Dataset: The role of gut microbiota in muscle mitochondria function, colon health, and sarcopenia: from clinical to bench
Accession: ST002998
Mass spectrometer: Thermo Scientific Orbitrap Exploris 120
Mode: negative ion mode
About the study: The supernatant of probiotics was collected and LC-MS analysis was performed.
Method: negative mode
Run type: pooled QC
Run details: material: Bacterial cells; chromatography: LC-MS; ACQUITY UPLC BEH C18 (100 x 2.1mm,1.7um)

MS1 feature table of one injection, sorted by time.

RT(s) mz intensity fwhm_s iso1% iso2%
197 438.2 9.3e4 9 - -
197 231.0 8.8e4 3 - -
197 171.1 2.0e6 3 - -
197 1023.6 7.8e5 5 59 22
197 598.3 7.7e5 3 - -
197 590.3 3.3e5 3 35 -
197 618.3 3.3e5 4 23 -
197 310.1 1.3e5 6 - -
197 621.3 1.3e5 3 - -
198 175.1 1.2e6 7 11 -
198 127.1 2.2e5 5 - -
199 395.2 2.3e6 3 - -
199 379.2 7.8e5 3 - -
199 225.1 6.9e5 3 - -
199 429.2 6.2e5 8 - -
199 516.2 5.5e5 3 24 -
199 457.3 4.3e5 3 24 -
199 404.2 2.6e5 3 - -
199 320.1 1.8e5 5 - -
199 491.2 1.0e5 3 - -
199 684.4 9.6e4 3 - -
199 834.4 8.8e4 5 - -
199 396.2 2.2e6 3 21 -
199 314.1 1.6e6 5 - -
199 415.2 1.4e6 4 21 -
199 793.4 1.1e6 3 40 26
199 396.7 1.0e6 3 - -
199 274.1 8.3e5 5 - -
199 296.0 7.5e5 3 - -
199 357.2 6.7e5 5 - -
199 241.1 5.4e5 3 - -
199 513.2 4.4e5 3 - -
199 522.2 3.6e5 3 - -
199 192.0 2.6e5 3 - -
199 580.3 2.2e5 4 - -
199 597.3 2.0e5 3 - -
199 438.2 1.7e5 4 31 -
199 773.4 1.5e5 5 - -
199 571.3 1.3e5 6 - -
199 520.3 1.2e5 6 - -
199 708.4 1.0e5 3 - -
199 649.3 9.9e4 3 - -
199 535.2 9.1e4 5 - -
199 664.3 7.8e4 5 - -
199 440.1 7.4e4 5 - -
199 813.4 7.4e4 3 - -
200 523.2 5.0e5 3 19 -
200 226.1 2.3e5 5 - -
200 677.3 1.7e5 3 - -
200 340.1 1.5e5 4 - -
200 109.0 1.1e5 15 - -
200 112.0 1.0e5 18 - -
200 463.2 1.0e5 4 - -
200 496.2 8.6e4 4 - -
200 539.3 8.5e4 6 - -
201 288.1 1.4e6 3 - -
201 191.0 5.0e5 5 - -
201 642.3 4.4e5 3 - -
201 337.1 2.6e5 5 - -
201 182.1 2.5e5 3 - -
201 269.2 1.7e5 13 - -
201 248.0 1.6e5 4 - -
201 211.1 1.3e5 3 - -
201 1034.1 1.2e5 4 - -
201 651.4 1.1e5 4 - -
201 271.1 2.3e6 3 - -
201 286.2 1.9e6 5 - -
201 273.1 1.5e6 3 - -
201 280.1 1.5e6 3 - -
201 406.2 1.2e6 5 16 -
201 401.2 1.2e6 3 21 -
201 289.1 8.3e5 3 - -
201 276.1 7.2e5 3 - -
201 385.2 4.7e5 5 - -
201 736.4 3.5e5 5 - -
201 323.1 2.7e5 3 - -
201 317.1 2.4e5 7 - -
201 430.2 2.1e5 5 - -
201 449.2 2.0e5 4 - -
201 441.2 1.9e5 4 - -
201 624.3 1.9e5 3 - -
201 174.1 1.9e5 3 - -
201 220.1 1.8e5 3 - -
201 203.1 1.4e5 5 - -
201 80.9 1.4e5 3 - -
201 636.3 1.1e5 3 - -
201 557.3 1.1e5 5 - -
201 285.1 8.8e4 7 - -
201 511.2 8.5e4 6 - -
201 465.2 7.5e4 4 - -
202 230.1 1.2e6 3 - -
202 586.3 1.1e6 3 32 -
202 709.4 5.3e5 5 - -
202 431.2 4.7e5 3 - -
202 472.2 3.5e5 3 - -
202 348.1 1.4e5 9 - -
202 362.1 1.3e5 3 - -
202 525.2 8.9e4 5 - -
202 461.2 8.5e4 7 - -
203 764.9 1.1e6 3 42 -
